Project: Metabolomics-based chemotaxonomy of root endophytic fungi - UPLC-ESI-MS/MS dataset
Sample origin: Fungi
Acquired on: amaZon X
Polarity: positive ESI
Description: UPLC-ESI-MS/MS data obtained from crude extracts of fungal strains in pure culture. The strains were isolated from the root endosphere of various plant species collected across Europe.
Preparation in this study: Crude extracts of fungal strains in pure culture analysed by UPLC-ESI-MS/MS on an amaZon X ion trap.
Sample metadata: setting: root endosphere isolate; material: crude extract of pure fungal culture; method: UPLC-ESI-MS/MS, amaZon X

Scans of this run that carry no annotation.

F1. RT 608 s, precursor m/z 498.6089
mz | 482.313 | 481.355 | 480.320 | 236.123
int | 47 | 321 | 999 | 112

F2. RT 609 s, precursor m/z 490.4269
mz | 475.239 | 475.028 | 473.224 | 472.222 | 471.305 | 455.338 | 454.247 | 447.346 | 436.284 | 431.163
int | 89 | 130 | 489 | 999 | 109 | 154 | 692 | 138 | 97 | 100

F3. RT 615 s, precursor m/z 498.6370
mz | 482.295 | 481.306 | 480.362 | 236.164
int | 70 | 401 | 999 | 115

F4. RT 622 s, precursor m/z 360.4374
mz | 343.142 | 342.167 | 333.260 | 333.054 | 332.184 | 288.128 | 186.076 | 177.156 | 175.155 | 156.000
int | 204 | 999 | 23 | 42 | 234 | 37 | 42 | 89 | 119 | 26

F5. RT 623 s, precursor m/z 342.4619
mz | 301.215 | 300.102 | 289.125 | 288.116 | 286.099 | 283.083 | 274.142 | 255.103 | 213.183 | 173.111
int | 92 | 586 | 190 | 999 | 171 | 151 | 115 | 106 | 150 | 152

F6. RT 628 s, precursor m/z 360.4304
mz | 343.147 | 342.160 | 333.229 | 332.195 | 186.080 | 177.132 | 175.195 | 170.071 | 156.094 | 130.063
int | 208 | 999 | 48 | 293 | 38 | 69 | 114 | 30 | 35 | 27

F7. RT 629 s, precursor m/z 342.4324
mz | 301.091 | 300.141 | 289.068 | 288.126 | 286.120 | 283.063 | 255.181 | 213.138 | 173.091 | 170.104
int | 207 | 714 | 158 | 999 | 322 | 181 | 121 | 247 | 229 | 122

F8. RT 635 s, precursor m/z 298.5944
mz | 270.257 | 269.273 | 269.084 | 268.199 | 263.178 | 255.964 | 241.178 | 227.115 | 125.084 | 111.084
int | 661 | 748 | 288 | 999 | 701 | 266 | 297 | 148 | 203 | 230

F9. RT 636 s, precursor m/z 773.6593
mz | 754.290 | 744.221 | 743.254 | 742.230 | 741.288 | 725.253 | 610.119 | 609.142 | 596.130 | 413.074
int | 259 | 255 | 667 | 999 | 217 | 154 | 581 | 735 | 249 | 268

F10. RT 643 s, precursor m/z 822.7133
mz | 662.223 | 661.203 | 646.287 | 645.250 | 561.189 | 545.195 | 401.158 | 400.171 | 385.154 | 384.156
int | 300 | 999 | 120 | 514 | 310 | 191 | 106 | 443 | 181 | 808

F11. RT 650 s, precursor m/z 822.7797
mz | 766.247 | 765.263 | 764.302 | 663.231 | 662.248 | 661.253 | 603.182 | 599.228 | 563.197 | 400.128
int | 93 | 432 | 999 | 184 | 60 | 183 | 69 | 59 | 79 | 81

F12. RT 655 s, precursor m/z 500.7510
mz | 485.274 | 484.291 | 483.375 | 482.358 | 481.249 | 421.181 | 419.199 | 359.187 | 291.196 | 236.124
int | 322 | 48 | 347 | 999 | 49 | 56 | 132 | 80 | 47 | 72

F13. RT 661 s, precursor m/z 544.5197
mz | 510.297 | 463.297 | 411.270 | 394.327 | 393.259 | 378.285 | 377.315 | 269.212 | 215.098 | 175.100
int | 47 | 47 | 166 | 78 | 168 | 318 | 999 | 89 | 50 | 80

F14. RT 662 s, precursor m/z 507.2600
mz | 489.221 | 429.293 | 421.168 | 385.219 | 382.124 | 381.121 | 350.148 | 349.111 | 299.131 | 243.023
int | 113 | 999 | 105 | 90 | 152 | 267 | 97 | 167 | 205 | 94

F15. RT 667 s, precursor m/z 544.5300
mz | 529.280 | 526.210 | 525.229 | 463.217 | 411.268 | 393.318 | 378.279 | 377.312 | 269.136 | 175.088
int | 61 | 60 | 94 | 74 | 213 | 201 | 343 | 999 | 73 | 78

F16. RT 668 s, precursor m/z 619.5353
mz | 540.248 | 539.287 | 501.375 | 500.322 | 499.327 | 455.266
int | 34 | 108 | 44 | 268 | 999 | 21

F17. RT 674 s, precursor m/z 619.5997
mz | 562.334 | 561.355 | 540.279 | 539.323 | 515.257 | 501.288 | 500.324 | 499.335 | 455.364 | 239.076
int | 36 | 140 | 44 | 180 | 39 | 48 | 304 | 999 | 40 | 31

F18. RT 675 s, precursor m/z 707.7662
mz | 627.354 | 589.360 | 588.326 | 587.342
int | 36 | 103 | 301 | 999

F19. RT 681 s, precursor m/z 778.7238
mz | 631.206 | 618.202 | 617.216 | 545.176 | 531.177 | 518.161 | 517.179 | 384.162 | 357.116 | 356.146
int | 74 | 288 | 999 | 156 | 66 | 73 | 204 | 254 | 82 | 366

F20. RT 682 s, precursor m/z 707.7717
mz | 689.444 | 663.395 | 627.356 | 601.469 | 589.412 | 588.317 | 587.356 | 543.384 | 407.269
int | 33 | 28 | 28 | 27 | 67 | 286 | 999 | 35 | 20

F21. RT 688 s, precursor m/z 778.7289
mz | 776.369 | 770.337 | 618.191 | 617.220 | 545.227 | 517.181 | 453.279 | 384.127 | 357.087 | 356.081
int | 89 | 91 | 235 | 999 | 148 | 209 | 101 | 255 | 75 | 326

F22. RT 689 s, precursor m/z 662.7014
mz | 551.202 | 550.230 | 549.246 | 450.223 | 449.245 | 354.139 | 337.163 | 336.147 | 236.118 | 218.102
int | 31 | 237 | 999 | 88 | 357 | 92 | 151 | 962 | 32 | 128

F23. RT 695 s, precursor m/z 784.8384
mz | 756.307 | 541.183 | 540.894 | 523.234 | 441.221 | 362.191 | 263.082 | 262.094 | 244.103 | 234.126
int | 77 | 121 | 85 | 157 | 92 | 99 | 149 | 999 | 553 | 88

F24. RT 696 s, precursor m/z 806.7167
mz | 647.162 | 646.236 | 645.240 | 546.198 | 545.183 | 402.106 | 385.144 | 384.126 | 284.093 | 266.106
int | 53 | 297 | 999 | 145 | 339 | 53 | 181 | 840 | 38 | 115

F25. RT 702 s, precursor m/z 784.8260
mz | 756.319 | 623.214 | 541.153 | 523.212 | 362.141 | 263.111 | 262.130 | 245.118 | 244.134 | 234.074
int | 90 | 115 | 145 | 246 | 98 | 120 | 999 | 84 | 451 | 81

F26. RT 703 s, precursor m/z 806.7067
mz | 647.214 | 646.229 | 645.272 | 546.199 | 545.202 | 402.156 | 385.171 | 384.158 | 284.081 | 266.094
int | 57 | 314 | 999 | 128 | 383 | 62 | 202 | 956 | 48 | 162

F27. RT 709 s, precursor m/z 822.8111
mz | 663.238 | 662.227 | 661.196 | 563.147 | 562.182 | 561.167 | 402.077 | 401.129 | 400.119 | 282.069
int | 96 | 265 | 999 | 52 | 155 | 533 | 34 | 95 | 455 | 34

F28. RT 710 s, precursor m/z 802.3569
mz | 786.364 | 785.289 | 784.411
int | 57 | 487 | 999

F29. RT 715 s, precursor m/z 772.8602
mz | 646.261 | 645.272 | 612.247 | 611.240 | 545.220 | 511.226 | 385.146 | 384.179 | 350.177 | 266.082
int | 144 | 554 | 306 | 999 | 227 | 333 | 203 | 874 | 430 | 131

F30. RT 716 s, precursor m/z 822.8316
mz | 793.297 | 792.328 | 746.333 | 662.258 | 661.229 | 659.235 | 561.181 | 559.211 | 477.134 | 400.114
int | 220 | 680 | 260 | 335 | 999 | 153 | 550 | 177 | 160 | 415

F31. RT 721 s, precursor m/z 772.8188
mz | 646.182 | 645.233 | 612.261 | 611.273 | 545.188 | 511.219 | 385.132 | 384.137 | 351.179 | 350.167
int | 107 | 450 | 303 | 999 | 248 | 381 | 183 | 740 | 100 | 320

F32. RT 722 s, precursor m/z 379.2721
mz | 310.144 | 309.148 | 295.211 | 254.147 | 253.212 | 213.198 | 199.180 | 185.098 | 159.099 | 145.064
int | 202 | 687 | 624 | 224 | 999 | 457 | 244 | 269 | 231 | 303

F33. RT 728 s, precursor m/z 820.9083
mz | 661.256 | 660.247 | 659.238 | 560.258 | 559.187 | 545.199 | 399.143 | 398.167 | 384.159 | 280.133
int | 55 | 304 | 999 | 85 | 300 | 108 | 168 | 659 | 291 | 58

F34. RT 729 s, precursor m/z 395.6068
mz | 378.315 | 377.306 | 325.223 | 312.201 | 311.190 | 307.214 | 293.200 | 271.236 | 269.169 | 251.149
int | 234 | 901 | 194 | 192 | 999 | 211 | 380 | 103 | 272 | 248

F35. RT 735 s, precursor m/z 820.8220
mz | 661.232 | 660.284 | 659.254 | 561.171 | 559.204 | 545.236 | 400.110 | 399.171 | 398.192 | 384.180
int | 182 | 290 | 999 | 124 | 271 | 115 | 116 | 137 | 607 | 184

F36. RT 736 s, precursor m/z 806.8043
mz | 647.195 | 646.183 | 645.241 | 546.196 | 545.201 | 402.199 | 385.148 | 384.168 | 284.110 | 266.135
int | 65 | 292 | 999 | 101 | 356 | 53 | 147 | 861 | 51 | 114

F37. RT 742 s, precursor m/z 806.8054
mz | 646.223 | 645.230 | 546.218 | 545.220 | 435.203 | 402.135 | 385.162 | 384.173 | 284.091 | 266.107
int | 373 | 999 | 154 | 361 | 41 | 53 | 208 | 819 | 44 | 117

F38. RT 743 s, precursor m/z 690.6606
mz | 671.399 | 577.259 | 563.274 | 463.229 | 418.283 | 417.319 | 399.297 | 350.151 | 336.132 | 265.148
int | 316 | 678 | 999 | 338 | 220 | 651 | 262 | 855 | 475 | 292

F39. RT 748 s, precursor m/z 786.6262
mz | 707.414 | 645.206 | 626.245 | 625.304 | 545.209 | 525.260 | 435.278 | 384.146 | 364.170 | 262.090
int | 304 | 399 | 273 | 999 | 282 | 473 | 510 | 977 | 474 | 254

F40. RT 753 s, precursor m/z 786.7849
mz | 707.342 | 689.412 | 625.248 | 453.245 | 435.294 | 417.301 | 409.281 | 384.158 | 262.143 | 244.125
int | 478 | 192 | 202 | 183 | 999 | 123 | 138 | 171 | 119 | 109

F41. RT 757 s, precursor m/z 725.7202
mz | 707.245 | 695.366 | 454.250 | 453.260 | 436.279 | 435.287 | 423.303 | 417.290 | 405.293 | 399.233
int | 74 | 76 | 212 | 642 | 311 | 999 | 84 | 177 | 163 | 72

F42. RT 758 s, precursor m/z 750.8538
mz | 733.475 | 732.541 | 731.342 | 710.302 | 709.344 | 589.485 | 588.370 | 571.483 | 570.504 | 552.458
int | 76 | 157 | 42 | 42 | 120 | 53 | 129 | 341 | 999 | 69

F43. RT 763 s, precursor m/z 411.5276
mz | 394.277 | 393.288 | 375.314 | 365.315 | 341.201 | 327.136 | 287.186 | 285.151 | 269.146 | 191.096
int | 258 | 999 | 125 | 123 | 86 | 69 | 85 | 127 | 83 | 91

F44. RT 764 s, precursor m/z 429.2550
mz | 412.329 | 411.280 | 393.326 | 384.344 | 383.293 | 305.214 | 287.137 | 285.187 | 269.182 | 241.165
int | 289 | 999 | 191 | 131 | 320 | 117 | 440 | 142 | 148 | 165

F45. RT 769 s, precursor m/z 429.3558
mz | 412.279 | 411.254 | 410.275 | 409.292 | 391.264 | 383.262 | 305.207 | 287.148 | 285.171 | 239.149
int | 43 | 281 | 966 | 999 | 89 | 90 | 47 | 71 | 104 | 49

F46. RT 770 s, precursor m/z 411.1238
mz | 393.312 | 391.237 | 381.232 | 339.193 | 311.162 | 297.162 | 285.148 | 284.147 | 283.092 | 267.081
int | 509 | 754 | 434 | 468 | 300 | 254 | 999 | 401 | 447 | 462

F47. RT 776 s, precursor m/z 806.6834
mz | 646.214 | 645.245 | 546.222 | 545.214 | 453.269 | 402.168 | 385.173 | 384.160 | 284.137 | 266.110
int | 265 | 999 | 124 | 380 | 77 | 63 | 229 | 922 | 60 | 118

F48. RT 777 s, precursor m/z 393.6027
mz | 377.228 | 376.275 | 375.297 | 323.198 | 305.143 | 291.188 | 268.167 | 267.169 | 249.129 | 227.178
int | 116 | 201 | 999 | 69 | 67 | 104 | 55 | 338 | 124 | 98

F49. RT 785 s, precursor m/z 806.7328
mz | 647.187 | 646.258 | 645.241 | 546.221 | 545.193 | 402.175 | 386.132 | 385.164 | 384.160 | 266.101
int | 45 | 328 | 999 | 108 | 371 | 53 | 40 | 209 | 855 | 88

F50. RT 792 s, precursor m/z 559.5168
mz | 480.345 | 479.318 | 455.248 | 441.347 | 440.321 | 439.329 | 239.006
int | 36 | 283 | 34 | 36 | 206 | 999 | 30

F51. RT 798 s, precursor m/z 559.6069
mz | 480.294 | 479.332 | 471.157 | 455.314 | 441.317 | 440.333 | 439.328
int | 37 | 299 | 30 | 62 | 33 | 185 | 999

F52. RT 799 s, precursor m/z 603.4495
mz | 524.376 | 523.321 | 499.355 | 485.348 | 484.310 | 483.329 | 439.297 | 265.072 | 239.038
int | 69 | 195 | 32 | 29 | 220 | 999 | 21 | 27 | 25

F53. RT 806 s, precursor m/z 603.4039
mz | 586.378 | 524.288 | 523.295 | 515.238 | 499.334 | 485.423 | 484.334 | 483.330 | 414.210 | 239.105
int | 31 | 67 | 262 | 23 | 35 | 51 | 247 | 999 | 31 | 30

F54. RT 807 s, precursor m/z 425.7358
mz | 409.301 | 408.273 | 407.314 | 392.219 | 391.302 | 383.241 | 381.416 | 373.227 | 289.187 | 267.150
int | 999 | 510 | 494 | 225 | 457 | 219 | 237 | 265 | 283 | 414

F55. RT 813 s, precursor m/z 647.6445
mz | 631.400 | 629.411 | 628.443 | 568.428 | 567.385 | 529.366 | 528.383 | 527.371 | 483.224 | 441.311
int | 22 | 33 | 68 | 32 | 119 | 53 | 251 | 999 | 30 | 29

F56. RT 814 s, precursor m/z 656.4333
mz | 538.159 | 424.213 | 411.140 | 410.138 | 409.209 | 408.181 | 392.204 | 382.170 | 352.179 | 324.141
int | 35 | 37 | 206 | 999 | 118 | 470 | 29 | 31 | 37 | 52

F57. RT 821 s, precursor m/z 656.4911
mz | 639.399 | 636.408 | 599.364 | 538.179 | 424.164 | 411.185 | 410.156 | 409.169 | 408.198 | 326.177
int | 87 | 41 | 51 | 41 | 50 | 176 | 999 | 67 | 419 | 68

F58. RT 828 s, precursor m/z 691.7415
mz | 675.285 | 674.931 | 674.302 | 673.510 | 657.297 | 646.349 | 630.332 | 629.172 | 571.415 | 345.192
int | 247 | 134 | 999 | 161 | 158 | 224 | 87 | 79 | 167 | 119

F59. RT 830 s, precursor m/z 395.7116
mz | 378.285 | 377.308 | 325.203 | 312.208 | 311.192 | 307.181 | 293.192 | 269.184 | 268.181 | 251.167
int | 311 | 999 | 188 | 179 | 985 | 170 | 376 | 487 | 203 | 345

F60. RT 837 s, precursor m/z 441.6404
mz | 425.332 | 424.220 | 423.298 | 422.216 | 397.270 | 360.157 | 315.190 | 269.146 | 235.114 | 175.110
int | 360 | 999 | 285 | 162 | 93 | 135 | 214 | 85 | 88 | 222
